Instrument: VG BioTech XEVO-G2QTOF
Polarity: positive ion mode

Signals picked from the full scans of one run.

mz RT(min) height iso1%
802.331 1.02 3.4e2 -
344.087 1.02 4.9e2 -
883.261 1.02 3.9e2 -
253.073 1.02 3.8e2 -
462.182 1.02 5.0e2 -
545.141 1.02 4.1e2 -
244.093 1.02 3.8e2 -
525.161 1.02 3.6e2 -
332.131 1.02 3.3e2 -
217.118 1.02 4.6e2 -
146.055 1.02 3.5e2 -
1065.313 1.02 3.3e2 48
576.100 1.03 5.5e2 -
723.198 1.03 7.2e2 -
541.642 1.03 4.3e2 64
354.105 1.04 5.1e2 -
362.099 1.04 4.7e2 -
175.025 1.04 3.5e2 -
558.097 1.04 4.3e2 -
141.960 1.04 4.1e2 -
247.059 1.05 4.4e2 -
525.168 1.05 5.7e2 40
533.157 1.05 7.3e2 43
455.110 1.05 3.5e2 -
362.094 1.05 7.8e2 -
738.156 1.08 7.9e2 -
558.089 1.08 5.3e2 20
712.199 1.08 4.7e2 -
397.048 1.08 4.5e2 -
273.088 1.08 4.2e2 -
306.007 1.08 3.6e2 -
739.159 1.08 7.0e2 -
370.084 1.08 6.0e2 67
576.093 1.08 4.9e2 -
414.046 1.09 4.2e2 -
362.598 1.09 3.6e2 -
577.111 1.09 3.4e2 -
397.041 1.09 7.0e2 -
368.007 1.09 4.7e2 -
358.099 1.09 5.8e2 -
229.975 1.10 3.4e2 -
354.110 1.10 6.4e2 -
289.057 1.10 4.6e2 -
360.153 1.10 3.5e2 -
321.965 1.11 3.8e2 -
130.052 1.11 3.8e2 -
281.071 1.11 3.4e2 -
182.031 1.11 3.4e2 -
362.098 1.12 8.3e2 -
382.079 1.12 5.1e2 -
397.049 1.12 4.2e2 -
189.958 1.12 3.3e2 -
397.041 1.12 7.1e2 -
219.097 1.13 4.8e2 -
324.016 1.13 4.2e2 -
354.106 1.13 3.5e2 -
163.062 1.13 6.1e2 -
358.100 1.13 4.3e2 -
231.968 1.13 5.0e2 -
89.024 1.13 3.9e2 -
531.062 1.14 4.7e2 -
280.052 1.14 4.3e2 -
182.033 1.14 4.4e2 -
382.080 1.14 3.7e2 -
306.006 1.14 3.4e2 -
382.084 1.15 5.3e2 -
189.957 1.15 3.9e2 -
99.046 1.15 3.4e2 -
157.013 1.15 6.2e2 -
321.965 1.15 4.6e2 -
154.003 1.15 3.5e2 -
324.016 1.15 4.0e2 -
622.260 1.15 3.7e2 33
157.010 1.16 5.9e2 -
229.976 1.16 5.8e2 -
258.114 1.16 4.6e2 -
370.086 1.16 3.8e2 -
278.977 1.16 3.6e2 -
531.067 1.16 6.7e2 16
187.945 1.16 4.2e2 -
247.968 1.16 3.7e2 -
354.110 1.16 3.5e2 -
258.110 1.16 4.9e2 -
182.030 1.17 4.6e2 -
158.963 1.17 4.6e2 -
276.122 1.17 3.7e2 -
276.120 1.17 4.7e2 -
85.028 1.17 4.5e2 -
368.005 1.17 3.8e2 -
187.941 1.17 4.4e2 -
189.957 1.17 4.1e2 -
543.138 1.18 6.2e2 -
231.967 1.18 4.4e2 -
172.977 1.18 3.5e2 -
397.042 1.18 3.6e2 -
97.029 1.18 3.5e2 -
248.971 1.19 4.2e2 -
287.054 1.19 3.6e2 -
382.083 1.19 3.6e2 -
157.014 1.19 5.6e2 -
89.023 1.19 3.6e2 -
124.041 1.19 3.4e2 -
69.035 1.19 3.3e2 -
184.980 1.20 3.8e2 -
358.101 1.20 5.7e2 -
458.188 1.21 3.5e2 -
248.974 1.21 3.5e2 -
275.996 1.21 4.7e2 -
230.991 1.21 3.9e2 -
275.992 1.22 7.6e2 -
258.114 1.23 3.4e2 -
85.031 1.23 3.7e2 -
365.109 1.23 4.6e2 -
119.091 1.24 6.4e2 -
344.083 1.24 4.1e2 -
175.026 1.25 5.1e2 -
344.083 1.25 4.6e2 -
396.033 1.25 4.9e2 -
118.034 1.26 3.7e2 -
145.051 1.26 3.5e2 -
175.024 1.27 4.0e2 -
275.997 1.27 4.8e2 -
70.067 1.28 4.5e2 -
460.208 1.28 3.4e2 -
146.094 1.29 3.6e2 -
381.079 1.29 8.0e2 -
186.957 1.29 4.5e2 -
159.969 1.30 4.4e2 -
127.039 1.30 5.4e2 -
332.136 1.31 3.3e2 -
124.040 1.31 3.4e2 -
275.996 1.32 5.2e2 -
145.051 1.32 3.7e2 -
275.991 1.33 3.7e2 -
135.946 1.33 4.3e2 -
186.959 1.34 6.3e2 -
175.025 1.34 4.2e2 -
358.103 1.35 4.4e2 -
127.042 1.36 5.1e2 -
150.058 1.36 4.0e2 -
477.959 1.37 3.4e2 -
348.072 1.37 4.9e2 -
186.959 1.38 4.2e2 -
309.095 1.39 7.3e2 21
143.960 1.39 4.6e2 -
396.998 1.40 6.1e2 -
124.040 1.41 6.0e2 -
358.104 1.42 4.1e2 39
182.987 1.42 3.6e2 -
127.039 1.43 3.3e2 -
309.098 1.43 6.9e2 -
135.946 1.44 6.6e2 -
104.055 1.47 4.3e2 -
169.038 1.48 5.7e2 -
130.967 1.48 6.9e2 -
233.061 1.49 5.5e2 -
411.010 1.49 4.9e2 -
177.039 1.49 4.0e2 -
131.036 1.50 3.4e2 -
310.092 1.51 5.4e2 -
198.043 1.51 3.8e2 -
146.065 1.53 3.9e2 -
310.091 1.54 8.1e2 -
96.963 1.55 3.4e2 -
135.947 1.56 5.6e2 -
182.987 1.59 5.1e2 -
97.970 1.59 3.6e2 -
145.929 1.60 3.3e2 -
186.958 1.60 7.2e2 19
163.942 1.61 5.5e2 -
359.101 1.63 3.5e2 -
143.960 1.65 5.0e2 -
182.988 1.65 4.5e2 -
130.968 1.66 6.2e2 -
197.051 1.66 4.7e2 -
290.135 1.66 3.7e2 -
197.048 1.67 3.7e2 -
145.933 1.67 4.3e2 -
308.084 1.67 4.1e2 -
396.050 1.67 3.3e2 -
184.986 1.67 3.6e2 -
143.963 1.68 4.5e2 -
491.977 1.68 5.5e2 -
359.108 1.69 3.3e2 -
491.970 1.69 4.5e2 -
186.957 1.70 7.4e2 -
143.959 1.70 5.4e2 -
290.135 1.70 7.0e2 15
97.970 1.71 3.6e2 -
163.941 1.71 4.9e2 13
130.969 1.71 4.6e2 -
298.118 1.73 3.4e2 -
174.114 1.73 3.8e2 -
170.082 1.74 3.6e2 -
476.008 1.74 4.0e2 -
412.016 1.74 6.2e2 -
130.969 1.74 3.7e2 -
133.032 1.74 6.7e2 -
412.005 1.74 3.7e2 -
928.012 1.75 7.6e2 -
929.027 1.75 5.7e2 -
270.101 1.75 5.1e2 -
877.109 1.75 3.3e2 -
249.967 1.75 4.7e2 -
101.043 1.75 3.5e2 -
438.056 1.75 7.7e2 -
161.092 1.75 7.0e2 -
875.097 1.75 4.7e2 -
276.005 1.75 8.1e2 18
98.061 1.75 8.0e2 -
476.009 1.75 3.8e2 -
117.037 1.76 4.8e2 -
84.045 1.76 4.3e2 -
199.042 1.76 3.6e2 -
930.020 1.76 3.3e2 -
361.097 1.76 3.8e2 -
215.103 1.76 3.8e2 -
118.070 1.76 3.8e2 -
727.196 1.76 3.6e2 -
396.056 1.76 8.0e2 -
178.036 1.76 4.1e2 -
796.130 1.76 3.9e2 -
303.951 1.76 3.5e2 -
229.157 1.76 3.7e2 -
162.079 1.76 5.4e2 -
291.138 1.77 5.6e2 -
144.065 1.77 4.4e2 -
493.975 1.77 4.7e2 -
129.062 1.77 4.7e2 -
120.068 1.77 3.4e2 -
249.963 1.78 4.7e2 -
252.992 1.78 5.4e2 -
213.966 1.78 3.3e2 -
303.952 1.78 4.1e2 -
233.116 1.78 3.6e2 -
396.053 1.78 7.0e2 -
285.938 1.78 4.2e2 -
291.134 1.78 3.9e2 -
215.129 1.79 5.2e2 -
215.133 1.79 3.5e2 -
186.959 1.80 5.7e2 -
113.964 1.80 6.9e2 -
252.995 1.80 4.3e2 -
130.967 1.81 5.5e2 -
130.037 1.82 3.8e2 -
328.124 1.82 3.7e2 -
332.132 1.82 5.0e2 -
450.195 1.82 4.1e2 -
491.976 1.82 3.4e2 -
290.138 1.82 5.0e2 -
127.040 1.83 7.0e2 -
85.028 1.83 5.4e2 -
378.027 1.83 3.7e2 -
424.068 1.83 8.2e2 -
331.986 1.83 3.5e2 -
379.035 1.83 4.4e2 -
309.027 1.83 4.3e2 -
163.061 1.83 5.1e2 -
378.022 1.83 4.6e2 -
307.076 1.83 3.8e2 -
471.114 1.83 6.4e2 29
109.028 1.83 3.4e2 -
291.102 1.83 3.3e2 -
166.073 1.84 8.0e2 -
257.001 1.84 4.6e2 -
215.973 1.84 3.5e2 -
256.963 1.84 4.2e2 -
340.111 1.84 3.7e2 -
241.155 1.84 8.3e2 -
85.030 1.84 5.1e2 -
307.085 1.84 4.7e2 -
97.030 1.84 3.8e2 -
314.183 1.84 3.7e2 -
424.058 1.85 3.4e2 33
166.073 1.85 3.8e2 -
213.100 1.85 3.5e2 -
221.091 1.85 3.4e2 -
228.968 1.86 8.0e2 -
405.144 1.86 6.2e2 -
111.022 1.86 3.9e2 -
101.026 1.86 3.8e2 -
380.043 1.86 3.5e2 -
300.108 1.86 3.4e2 -
186.958 1.86 6.3e2 -
175.089 1.86 3.4e2 -
96.962 1.86 3.4e2 -
182.986 1.86 3.8e2 -
101.024 1.86 6.0e2 -
268.105 1.87 7.5e2 -
569.151 1.87 3.6e2 -
646.259 1.89 3.3e2 -
134.107 1.89 4.6e2 -
171.151 1.90 3.4e2 -
89.507 1.90 4.6e2 -
152.057 1.92 4.1e2 -
113.965 1.92 6.0e2 -
358.105 1.93 3.7e2 -
299.116 1.93 6.1e2 17
137.048 1.94 4.0e2 -
212.058 1.94 3.7e2 -
425.028 1.95 6.6e2 -
142.068 1.95 4.6e2 -
87.101 1.95 7.4e2 -
134.106 1.97 3.8e2 -
169.977 1.97 3.3e2 -
241.156 1.98 4.7e2 -
140.035 1.99 3.9e2 -
133.103 2.00 4.6e2 -
112.018 2.00 3.7e2 -
229.156 2.01 6.6e2 -
158.004 2.01 4.0e2 -
181.091 2.01 4.2e2 -
342.145 2.02 4.8e2 27
342.141 2.03 5.0e2 -
184.984 2.04 4.5e2 -
149.064 2.04 3.6e2 -
195.070 2.04 6.8e2 -
158.004 2.06 6.0e2 -
203.082 2.06 5.4e2 -
221.095 2.06 3.8e2 -
306.040 2.07 5.9e2 -
275.115 2.07 6.8e2 -
275.112 2.08 6.5e2 -
89.508 2.09 3.7e2 -
127.040 2.09 4.0e2 -
319.051 2.11 4.4e2 -
303.086 2.11 4.1e2 -
96.960 2.12 4.4e2 -
319.047 2.12 3.7e2 -
145.051 2.12 6.6e2 -
233.985 2.12 4.9e2 -
318.038 2.12 3.5e2 -
169.978 2.12 3.4e2 -
112.018 2.13 4.7e2 -
310.182 2.13 3.9e2 -
113.965 2.14 7.0e2 -
184.987 2.14 3.4e2 -
96.962 2.14 4.0e2 -
207.077 2.16 3.4e2 -
130.006 2.17 3.3e2 -
158.006 2.17 3.7e2 -
171.149 2.17 3.7e2 -
145.929 2.17 3.4e2 -
171.994 2.18 4.5e2 -
286.137 2.18 3.6e2 -
286.143 2.19 3.7e2 -
89.507 2.20 6.2e2 -
158.004 2.20 6.4e2 -
279.135 2.20 7.0e2 -
192.067 2.21 5.5e2 -
227.075 2.21 6.6e2 -
182.986 2.22 7.9e2 -
112.019 2.22 4.9e2 -
227.079 2.23 4.8e2 -
132.104 2.23 3.9e2 -
199.987 2.23 3.4e2 -
156.966 2.24 3.7e2 -
156.968 2.25 3.4e2 -
89.507 2.25 4.9e2 -
302.125 2.26 5.5e2 -
158.005 2.27 4.7e2 -
112.018 2.27 4.1e2 -
302.121 2.28 3.6e2 -
138.055 2.28 4.5e2 -
180.067 2.28 3.6e2 -
291.080 2.28 3.6e2 -
171.994 2.29 4.6e2 -
169.978 2.29 3.7e2 -
275.112 2.30 7.7e2 -
111.021 2.30 8.2e2 -
306.041 2.30 4.3e2 -
199.988 2.31 3.3e2 -
110.021 2.31 7.9e2 -
96.962 2.32 5.5e2 -
150.064 2.32 4.1e2 -
148.076 2.33 3.3e2 -
190.087 2.33 7.7e2 -
121.066 2.33 3.4e2 -
369.130 2.34 7.1e2 -
178.051 2.34 4.1e2 -
150.065 2.34 4.0e2 -
182.985 2.34 4.2e2 -
158.004 2.35 4.6e2 -
369.136 2.35 6.4e2 -
168.097 2.35 3.3e2 -
182.989 2.36 4.7e2 -
168.089 2.36 4.8e2 -
169.976 2.37 3.9e2 -
200.093 2.38 8.2e2 -
302.125 2.38 6.4e2 -
196.061 2.39 6.9e2 -
124.040 2.39 6.2e2 -
96.962 2.39 3.7e2 -
154.990 2.39 4.2e2 -
171.147 2.39 3.8e2 -
197.047 2.39 3.8e2 -
384.116 2.40 5.2e2 39
169.050 2.41 3.8e2 -
171.993 2.42 4.7e2 -
156.967 2.42 3.9e2 -
